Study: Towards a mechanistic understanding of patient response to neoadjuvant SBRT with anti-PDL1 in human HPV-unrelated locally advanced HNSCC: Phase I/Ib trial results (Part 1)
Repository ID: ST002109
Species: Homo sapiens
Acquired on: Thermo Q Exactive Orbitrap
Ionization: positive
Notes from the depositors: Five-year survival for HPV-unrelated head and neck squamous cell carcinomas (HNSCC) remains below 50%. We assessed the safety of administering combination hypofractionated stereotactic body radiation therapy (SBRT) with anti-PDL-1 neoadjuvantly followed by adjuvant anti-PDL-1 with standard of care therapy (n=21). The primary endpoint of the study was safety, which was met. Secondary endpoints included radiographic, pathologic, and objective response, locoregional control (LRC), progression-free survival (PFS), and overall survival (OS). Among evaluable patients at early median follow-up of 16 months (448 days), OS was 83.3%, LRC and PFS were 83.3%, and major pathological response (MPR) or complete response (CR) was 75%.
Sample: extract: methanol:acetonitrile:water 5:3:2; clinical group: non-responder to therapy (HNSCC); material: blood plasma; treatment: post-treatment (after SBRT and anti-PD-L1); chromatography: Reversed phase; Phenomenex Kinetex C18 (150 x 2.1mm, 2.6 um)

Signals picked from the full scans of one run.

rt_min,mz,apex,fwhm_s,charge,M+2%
2.22,129.046,4.2e3,5,-,-
2.24,617.179,7.7e3,6,-,-
2.24,186.185,7.5e3,3,-,-
2.26,450.357,1.9e4,3,1,-
2.26,140.011,6.2e3,3,-,-
2.26,140.036,5.7e3,2,-,-
2.26,159.084,4.4e3,4,-,-
2.26,102.044,4.3e3,3,-,-
2.27,83.040,1.6e4,4,-,-
2.27,224.067,1.2e4,17,-,-
2.27,209.154,7.8e3,8,-,-
2.27,127.112,4.9e3,2,-,-
2.27,139.112,4.2e3,4,-,-
2.28,118.065,7.2e3,3,-,-
2.28,134.045,7.1e3,4,-,-
2.29,104.107,1.9e5,2,-,-
2.29,267.172,4.4e4,3,-,-
2.29,170.117,8.0e3,10,-,-
2.29,256.263,7.9e3,8,-,-
2.29,315.093,7.4e3,4,-,-
2.29,169.072,6.5e3,5,-,-
2.30,332.331,2.8e4,3,-,-
2.30,232.985,2.3e4,10,-,-
2.30,163.075,1.1e4,2,-,-
2.30,235.169,1.1e4,3,-,-
2.30,139.157,9.4e3,10,-,-
2.30,119.053,7.6e3,6,-,-
2.30,538.149,7.0e3,8,-,-
2.30,133.086,6.6e3,7,-,-
2.30,129.046,6.3e3,2,-,-
2.30,269.107,6.0e3,5,-,-
2.30,80.025,5.9e3,4,-,-
2.30,147.077,5.7e3,2,-,-
2.30,189.077,4.8e3,2,-,-
2.31,136.076,1.8e4,7,-,-
2.31,390.112,1.1e4,25,-,-
2.31,172.097,6.4e3,6,-,-
2.31,228.030,5.2e3,4,-,-
2.31,253.227,2.0e4,5,-,-
2.31,196.091,8.0e3,3,-,-
2.31,127.061,5.7e3,4,-,-
2.32,101.108,9.6e3,6,-,-
2.32,200.201,8.7e3,12,-,-
2.32,274.012,8.0e3,11,-,-
2.32,240.232,6.1e3,3,-,-
2.33,400.342,1.6e5,3,1,-
2.33,366.373,2.5e4,4,-,-
2.33,340.357,2.4e4,4,-,-
2.33,156.041,9.5e3,5,-,-
2.33,239.095,9.2e3,3,-,-
2.34,149.023,5.3e4,4,1,-
2.34,272.258,1.2e4,4,-,-
2.34,248.059,7.3e3,10,-,-
2.34,178.072,5.7e3,4,-,-
2.35,279.159,6.5e4,3,1,-
2.35,205.086,1.5e4,3,-,-
2.36,104.107,2.6e5,3,-,-
2.36,426.357,2.0e5,3,1,-
2.36,190.050,1.2e4,5,-,-
2.36,129.046,8.3e3,4,-,-
2.36,170.096,6.5e3,5,-,-
2.36,120.056,7.9e4,7,-,-
2.36,85.068,1.5e4,9,-,-
2.36,162.077,8.9e3,10,-,-
2.36,118.065,7.2e3,6,-,-
2.36,114.063,7.1e3,5,-,-
2.36,216.088,6.9e3,6,-,-
2.37,123.055,1.4e5,25,-,-
2.37,207.032,1.1e4,9,-,-
2.37,172.169,9.6e3,10,-,-
2.37,137.065,8.9e3,13,-,-
2.37,203.092,8.6e3,4,-,-
2.37,115.070,7.4e3,10,-,-
2.37,127.062,6.4e3,4,-,-
2.38,129.055,2.2e4,10,-,-
2.38,89.060,9.3e3,8,-,-
2.38,151.087,7.2e3,4,-,-
2.38,81.018,1.4e4,25,-,-
2.38,99.045,1.2e4,12,-,-
2.38,114.043,1.1e4,14,-,-
2.38,142.050,1.1e4,26,-,-
2.38,85.053,1.0e4,5,-,-
2.38,86.037,9.9e3,7,-,-
2.38,192.101,9.8e3,8,-,-
2.38,87.045,9.6e3,8,-,-
2.38,167.081,8.8e3,5,-,-
2.38,86.084,8.6e3,3,-,-
2.38,114.079,8.5e3,6,-,-
2.38,140.037,8.1e3,7,-,-
2.38,127.074,8.1e3,3,-,-
2.38,196.091,7.8e3,5,-,-
2.38,122.084,7.3e3,8,-,-
2.38,91.051,7.3e3,2,-,-
2.38,86.072,7.2e3,7,-,-
2.38,162.066,7.2e3,8,-,-
2.39,234.098,8.7e3,5,-,-
2.39,67.030,7.4e3,3,-,-
2.39,206.058,6.9e3,12,-,-
2.40,356.070,1.0e4,13,-,-
2.40,284.331,9.0e3,5,-,-
2.40,124.076,8.6e3,20,-,-
2.40,189.113,7.7e3,3,-,-
2.40,168.113,7.1e3,4,-,-
2.41,118.065,1.0e4,3,-,-
2.41,152.045,8.3e3,4,-,-
2.42,146.081,1.8e4,9,-,-
2.42,168.065,1.2e4,30,-,-
2.42,160.097,9.2e3,12,-,-
2.42,315.092,6.7e3,2,-,-
2.42,111.044,6.4e3,3,-,-
2.43,134.045,1.3e4,7,-,-
2.43,783.067,1.0e4,7,-,-
2.43,132.066,1.0e4,37,-,-
2.43,156.102,9.0e3,16,-,-
2.43,119.053,9.0e3,7,-,-
2.43,496.340,3.8e4,4,-,-
2.43,773.588,2.7e4,2,-,-
2.43,122.097,2.3e4,3,-,-
2.43,798.539,2.1e4,2,-,-
2.43,136.112,1.6e4,3,-,-
2.43,150.128,1.6e4,3,-,-
2.43,771.571,1.5e4,13,-,-
2.43,120.081,1.1e4,5,-,-
2.43,518.322,1.1e4,10,-,-
2.43,830.564,1.0e4,3,-,-
2.43,702.562,9.8e3,3,-,-
2.43,166.061,9.3e3,9,-,-
2.43,241.074,9.2e3,19,-,-
2.43,523.359,9.2e3,3,-,-
2.43,814.686,9.1e3,2,-,-
2.43,829.553,8.2e3,6,-,-
2.43,269.107,8.0e3,6,-,-
2.43,721.556,7.6e3,3,-,-
2.43,204.124,7.5e3,8,-,-
2.43,800.615,6.7e3,4,-,-
2.44,808.582,1.5e5,4,-,-
2.44,806.568,1.2e5,4,-,-
2.44,734.569,9.5e4,4,-,-
2.44,746.569,7.7e4,4,1,-
2.44,184.073,5.1e4,4,-,-
2.44,749.588,4.1e4,4,1,-
2.44,805.554,3.3e4,6,-,-
2.44,524.371,3.1e4,4,-,-
2.44,217.104,2.7e4,4,-,-
2.44,796.582,2.6e4,6,-,-
2.44,768.552,2.4e4,6,-,-
2.44,83.081,2.3e4,9,-,-
2.44,264.090,2.3e4,9,-,-
2.44,85.068,1.7e4,7,-,-
2.44,169.145,1.5e4,3,-,-
2.44,838.509,1.2e4,10,-,-
2.44,796.075,1.2e4,8,-,-
2.44,112.095,1.0e4,4,-,-
2.44,254.248,1.0e4,4,-,-
2.44,793.556,9.5e3,4,-,-
2.44,129.102,8.9e3,4,-,-
2.44,158.964,5.8e3,5,-,-
2.44,110.035,7.4e3,2,-,-
2.44,616.176,6.5e3,2,-,-
2.45,213.142,6.8e3,2,-,-
2.45,115.070,5.9e3,3,-,-
2.46,69.046,7.7e4,14,-,-
2.46,80.949,7.0e4,38,-,-
2.46,86.097,4.5e4,3,-,-
2.46,83.040,2.6e4,13,-,-
2.46,108.081,2.4e4,1,-,-
2.46,82.639,2.3e4,4,-,-
2.46,253.227,2.0e4,3,-,-
2.46,465.128,1.4e4,17,-,-
2.46,299.079,1.3e4,35,-,-
2.46,322.077,1.2e4,24,-,-
2.46,192.124,1.1e4,11,-,-
2.46,185.941,1.0e4,3,-,-
2.46,100.113,1.0e4,3,-,-
2.46,538.150,9.6e3,7,-,-
2.46,179.129,9.1e3,5,-,-
2.46,127.106,8.9e3,5,-,-
2.46,299.061,8.7e3,15,-,-
2.46,111.021,8.5e3,3,-,-
2.46,140.035,8.2e3,5,-,-
2.46,153.127,7.1e3,8,-,-
2.47,480.157,2.0e4,2,-,-
2.47,121.051,7.8e3,5,-,-
2.48,269.107,8.7e3,4,-,-
2.48,137.065,7.7e3,2,-,-
2.49,109.102,1.2e4,14,-,-
2.49,151.087,8.1e3,4,-,-
2.49,610.183,1.8e4,6,-,-
2.49,797.585,1.7e4,10,-,-
2.49,141.014,1.1e4,4,-,-
2.49,139.158,1.1e4,5,-,-
2.49,118.065,1.0e4,5,-,-
2.49,129.046,8.3e3,6,-,-
2.50,161.078,9.8e3,4,-,-
2.50,669.175,9.6e3,20,-,-
2.50,205.086,9.5e3,5,-,-
2.50,89.060,9.3e3,7,-,-
2.50,178.097,7.5e3,12,-,-
2.50,125.059,6.8e3,3,-,-
2.51,83.487,2.8e4,2,-,-
